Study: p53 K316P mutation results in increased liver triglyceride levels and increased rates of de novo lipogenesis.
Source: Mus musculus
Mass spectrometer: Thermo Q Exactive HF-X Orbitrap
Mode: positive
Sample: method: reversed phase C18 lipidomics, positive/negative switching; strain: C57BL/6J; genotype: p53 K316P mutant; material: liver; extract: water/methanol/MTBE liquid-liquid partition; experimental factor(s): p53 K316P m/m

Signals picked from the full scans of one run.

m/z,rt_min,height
408.2939,3.95,5.4e5
547.5205,3.99,5.2e5
482.3611,4.03,3.5e6
341.3054,4.05,6.0e5
583.3249,4.05,4.7e5
510.3563,4.08,8.6e6
644.4962,4.08,7.3e5
268.2638,4.10,5.6e6
508.3773,4.15,1.0e6
540.4477,4.19,4.5e5
504.4053,4.19,4.2e5
358.3684,4.23,1.7e7
650.4404,4.25,5.5e5
672.5266,4.31,4.6e5
435.3951,4.35,1.2e6
269.2266,4.37,5.2e5
428.3739,4.43,1.5e7
376.3190,4.43,1.3e6
369.3841,4.43,6.1e5
298.3470,4.47,2.4e6
512.5234,4.47,7.1e5
454.3893,4.50,1.5e7
413.2665,4.50,4.6e5
262.2716,4.52,5.2e5
511.5201,4.54,2.3e6
588.4591,4.56,1.3e6
590.4748,4.56,1.1e6
316.3209,4.56,8.2e5
430.3896,4.58,2.1e6
297.2900,4.58,1.8e6
311.2943,4.58,1.2e6
404.3134,4.58,6.8e5
446.3604,4.58,5.8e5
1194.9038,4.58,5.0e5
406.3683,4.58,4.7e5
284.3311,4.61,1.3e7
537.5354,4.61,8.9e6
370.3678,4.61,9.6e5
790.5236,4.61,7.0e5
548.4680,4.61,6.4e5
475.3874,4.61,5.9e5
1052.7659,4.61,5.0e5
636.2504,4.61,4.3e5
1136.8621,4.63,7.8e5
592.4928,4.63,5.6e5
574.4831,4.63,5.4e5
549.4695,4.63,4.5e5
1140.8185,4.63,4.4e5
786.6337,4.63,4.3e5
656.5307,4.63,4.1e5
374.3629,4.66,4.3e6
569.5599,4.66,1.1e6
771.6415,4.66,6.1e5
269.2668,4.66,5.9e5
589.4639,4.66,5.7e5
962.7355,4.66,5.5e5
433.3792,4.66,5.4e5
437.1934,4.66,4.6e5
1427.0668,4.66,4.4e5
647.4994,4.68,1.5e6
396.3836,4.68,8.2e5
285.2889,4.68,7.5e5
1252.9452,4.68,7.0e5
1008.7404,4.68,5.7e5
270.3155,4.71,2.1e6
506.3257,4.71,8.6e5
267.2591,4.71,6.4e5
1096.7919,4.71,6.1e5
268.2635,4.73,3.3e6
646.2785,4.73,1.3e6
636.5171,4.73,1.1e6
622.4074,4.73,9.4e5
596.5250,4.73,6.4e5
241.2719,4.73,4.7e5
628.5000,4.73,4.3e5
546.3531,4.75,1.8e7
314.3416,4.75,9.8e6
506.3606,4.75,9.6e6
480.4047,4.75,3.8e6
562.3271,4.75,3.6e6
1069.7171,4.75,3.6e6
487.2797,4.75,3.6e6
264.2685,4.75,2.0e6
218.7022,4.75,1.4e6
1016.3985,4.75,1.2e6
287.2863,4.75,1.1e6
934.5531,4.75,1.1e6
290.2691,4.75,9.5e5
623.2886,4.75,9.1e5
530.3795,4.75,8.6e5
551.3297,4.75,7.9e5
372.1753,4.75,7.8e5
205.1952,4.75,6.8e5
223.2055,4.75,6.8e5
1020.7785,4.75,6.1e5
209.1900,4.75,5.9e5
600.4692,4.75,5.5e5
296.3311,4.75,5.1e5
1079.8242,4.75,4.1e5
247.2420,4.78,1.8e7
304.2610,4.78,1.2e7
240.2321,4.78,5.9e6
975.3735,4.78,5.2e6
212.2009,4.78,4.5e6
226.2165,4.78,4.4e6
1571.1004,4.78,2.7e6
637.3410,4.78,1.9e6
624.2952,4.78,1.3e6
1107.7877,4.78,1.2e6
366.2317,4.78,1.1e6
1101.6505,4.78,1.1e6
578.2901,4.78,1.1e6
1074.7553,4.78,8.8e5
1074.6941,4.78,8.6e5
532.4725,4.78,8.4e5
1168.8499,4.78,8.0e5
1073.7519,4.78,7.8e5
691.2748,4.78,6.9e5
754.6067,4.78,6.8e5
614.2663,4.78,6.3e5
1369.0277,4.78,5.9e5
336.3251,4.78,5.7e5
429.2876,4.78,5.6e5
558.4877,4.78,5.4e5
367.2349,4.78,5.3e5
1253.9491,4.78,5.3e5
667.4790,4.78,5.3e5
592.3470,4.78,4.9e5
609.5202,4.78,4.9e5
653.2827,4.80,6.2e6
382.2037,4.80,2.8e6
240.2685,4.80,2.7e6
396.2559,4.80,1.1e6
1310.9867,4.80,8.4e5
218.6977,4.80,8.1e5
585.5331,4.80,7.8e5
1137.8643,4.80,6.5e5
597.2197,4.80,6.2e5
663.4749,4.80,6.0e5
608.3237,4.80,6.0e5
449.3732,4.80,5.4e5
423.2311,4.80,4.4e5
288.2873,4.82,1.2e7
550.3867,4.82,6.4e6
489.4031,4.82,1.3e6
570.5625,4.82,7.2e5
1078.8219,4.82,5.7e5
675.2628,4.82,4.6e5
770.6376,4.85,1.5e6
589.4929,4.85,1.1e6
459.3558,4.85,8.3e5
1194.9048,4.85,6.2e5
406.2932,4.85,4.9e5
362.3032,4.85,4.9e5
228.1960,4.87,1.1e6
408.3088,4.87,8.0e5
768.6225,4.89,1.5e6
266.1730,4.89,7.1e5
742.6066,4.92,4.9e5
740.5915,4.92,4.3e5
611.4762,4.94,1.6e6
613.4916,4.94,1.0e6
756.6224,4.94,6.2e5
619.3118,4.94,5.8e5
629.4867,4.96,1.7e6
437.1938,4.96,7.4e5
464.3138,4.96,7.3e5
298.2742,4.96,5.5e5
482.3245,4.99,1.3e7
617.5230,4.99,8.6e6
615.5077,4.99,4.1e6
341.3052,4.99,3.4e6
504.3063,4.99,2.0e6
526.2888,4.99,1.0e6
614.4749,4.99,1.0e6
310.3106,4.99,9.9e5
918.5773,4.99,6.9e5
633.4921,4.99,6.2e5
461.2640,4.99,5.6e5
637.5201,4.99,4.4e5
766.6107,4.99,4.2e5
575.2843,4.99,4.0e5
308.2950,5.01,1.3e6
291.2682,5.01,5.8e5
589.5666,5.01,4.2e5
663.3377,5.01,4.2e5
270.2794,5.04,2.2e7
637.3061,5.04,3.5e6
296.2950,5.04,2.2e6
551.5517,5.04,2.2e6
276.1574,5.04,4.6e5
473.3719,5.06,4.0e6
630.4916,5.06,5.8e5
654.3325,5.06,5.6e5
1096.7941,5.06,4.2e5
700.3147,5.06,4.1e5
418.3296,5.08,1.3e6
451.3900,5.08,7.5e5
386.3263,5.08,4.8e5
460.3769,5.08,4.7e5
250.1779,5.19,1.2e6
645.4635,5.35,5.0e5
462.3927,5.35,5.0e5
310.3108,5.39,8.5e5
510.3928,5.41,1.6e6
538.3876,5.47,8.1e6
388.3939,5.49,1.3e6
578.5166,5.51,4.8e5
752.0755,5.53,4.2e5
703.5088,5.62,5.2e5
725.5217,5.62,4.3e5
489.3137,5.73,5.1e5
456.4053,5.77,5.8e6
632.4639,5.77,8.1e5
659.4829,5.77,5.8e5
482.4211,5.79,5.3e6
324.3263,5.79,6.2e5
637.4689,5.81,5.3e5
722.5519,5.81,4.0e5
498.3949,5.83,1.1e6
618.5059,5.87,8.4e6
594.5105,5.87,8.8e5
634.4801,5.87,8.7e5
616.4907,5.89,7.4e6
560.5042,5.89,4.5e6
432.3453,5.91,1.2e6
704.0098,5.94,6.0e5
744.5837,5.94,4.8e5
1369.0302,5.94,4.1e5
576.4990,5.96,3.4e6
401.3417,5.96,1.3e6
747.5346,5.96,4.8e5
383.3309,5.96,4.2e5
312.3624,5.98,3.4e6
790.5571,5.98,9.0e5
1124.8256,5.98,6.1e5
266.1728,5.98,5.8e5
1037.7765,6.00,4.1e5
567.5826,6.03,8.5e6
325.3212,6.03,2.4e6
593.5981,6.03,2.3e6
290.3030,6.03,1.5e6
344.3523,6.03,1.5e6
331.3295,6.03,1.0e6
306.2767,6.03,1.0e6
316.3186,6.03,8.7e5
788.6104,6.03,7.4e5
1080.7985,6.03,6.9e5
332.2925,6.03,6.3e5
876.6634,6.03,5.9e5
437.1937,6.03,4.6e5
573.5909,6.03,4.4e5
619.3108,6.03,4.4e5
392.2877,6.05,5.8e5
920.6885,6.05,5.1e5
310.3104,6.09,1.1e7
1036.7735,6.09,7.2e5
293.2839,6.09,6.7e5
787.6176,6.09,5.4e5
817.5460,6.09,5.2e5
478.3890,6.09,4.4e5
780.5931,6.09,4.4e5
1256.9038,6.09,4.3e5
342.3731,6.11,2.0e6
637.4686,6.11,6.6e5
619.6138,6.11,6.5e5
681.4948,6.11,5.9e5
725.5211,6.11,5.6e5
751.5739,6.11,4.4e5
552.4027,6.13,2.2e7
413.2664,6.13,1.3e7
391.2843,6.13,2.1e6
574.3845,6.13,1.2e6
454.2928,6.13,5.8e5
1212.8782,6.13,4.5e5
492.4050,6.13,4.3e5
578.4185,6.15,1.2e6
429.2404,6.15,1.2e6
992.7472,6.17,6.9e5
726.0231,6.17,4.4e5
593.4427,6.20,4.7e5
621.3109,6.27,1.1e7
643.2929,6.27,4.4e6
722.4312,6.27,3.9e6
708.4157,6.27,3.2e6
659.2666,6.27,1.4e6
565.2483,6.27,1.3e6
681.3669,6.27,1.3e6
684.3193,6.27,1.0e6
665.3484,6.27,7.0e5
312.3262,6.27,6.1e5
659.4823,6.27,5.6e5
638.3373,6.27,5.6e5
509.1857,6.27,4.3e5
814.5581,6.29,5.0e5
1081.8022,6.29,4.2e5
788.5443,6.36,1.1e6
597.4971,6.36,5.8e5
659.9839,6.36,4.1e5
336.3263,6.38,9.3e5
298.3106,6.38,6.8e5
633.4963,6.44,4.2e5
618.5293,6.46,1.7e6
446.3608,6.46,1.6e6
615.4567,6.46,5.2e5
480.2783,6.60,1.3e6
462.2675,6.60,6.7e5
782.4985,6.60,4.4e5
352.3576,6.64,2.4e6
473.3185,6.64,9.8e5
955.5702,6.69,6.3e5
934.6388,6.69,5.2e5
298.3107,6.71,4.3e5
538.4240,6.77,9.5e5
838.4778,6.79,1.3e6
822.5036,6.79,8.0e5
566.4192,6.79,4.6e5
724.5970,6.79,4.2e5
772.6149,6.84,5.5e5
948.7200,6.87,6.9e5
860.6676,6.89,6.7e5
820.5500,6.95,1.0e6
788.5441,6.97,4.2e5
822.4826,7.00,1.2e7
219.1746,7.00,6.7e6
801.5529,7.00,6.2e6
806.5086,7.00,2.3e6
798.5650,7.00,1.5e6
203.1433,7.00,1.1e6
828.5645,7.00,8.9e5
510.4530,7.00,5.4e5
826.5942,7.00,4.3e5
904.6941,7.02,8.5e5
411.3448,7.02,8.0e5
772.6545,7.02,6.0e5
368.4254,7.04,1.8e7
484.4366,7.04,1.4e6
460.3766,7.04,1.3e6
546.4501,7.04,8.5e5
816.6414,7.04,6.6e5
661.4655,7.06,7.7e5
790.5571,7.06,4.0e5
354.4096,7.09,4.5e6
756.5547,7.09,9.4e5
774.5642,7.13,1.8e6
772.5495,7.15,1.7e6
818.5878,7.17,6.2e5
728.5889,7.17,4.7e5
796.5488,7.22,1.2e6
385.2741,7.24,1.4e7
340.3940,7.24,1.0e7
889.4997,7.24,4.9e6
884.5446,7.24,3.9e6
867.5178,7.24,3.7e6
911.4820,7.24,2.5e6
849.5076,7.24,7.7e5
780.5545,7.24,7.3e5
695.5045,7.24,4.6e5
816.5751,7.26,1.2e6
840.5752,7.26,8.0e5
905.4714,7.26,7.5e5
927.4562,7.26,5.0e5
721.4870,7.28,4.1e5
590.4754,7.30,4.9e5
493.3502,7.33,1.3e6
455.3135,7.33,7.8e5
326.3782,7.35,2.1e6
303.3046,7.35,8.2e5
531.2576,7.35,5.8e5
804.5545,7.35,5.8e5
437.1938,7.35,5.5e5
419.3156,7.35,5.2e5
266.1729,7.35,5.2e5
575.2842,7.35,4.8e5
487.2315,7.35,4.6e5
624.4469,7.35,4.3e5
488.3948,7.35,4.2e5
370.4046,7.37,7.8e6
675.6765,7.37,5.6e6
360.3238,7.37,3.1e6
321.3153,7.37,2.4e6
344.3500,7.37,2.0e6
606.4492,7.37,1.8e6
814.5587,7.37,6.2e5
649.6609,7.37,5.0e5
619.3110,7.37,4.4e5
254.2480,7.37,4.4e5
580.4341,7.39,6.3e6
441.2979,7.39,2.2e6
572.4661,7.44,4.3e5
772.5493,7.46,1.7e6
425.3603,7.46,7.8e5
312.3262,7.48,4.1e6
361.2739,7.48,1.5e6
865.4995,7.48,1.2e6
860.5446,7.48,8.3e5
887.4817,7.48,7.1e5
387.2907,7.53,5.9e5
891.5149,7.53,4.8e5
822.5651,7.56,3.6e6
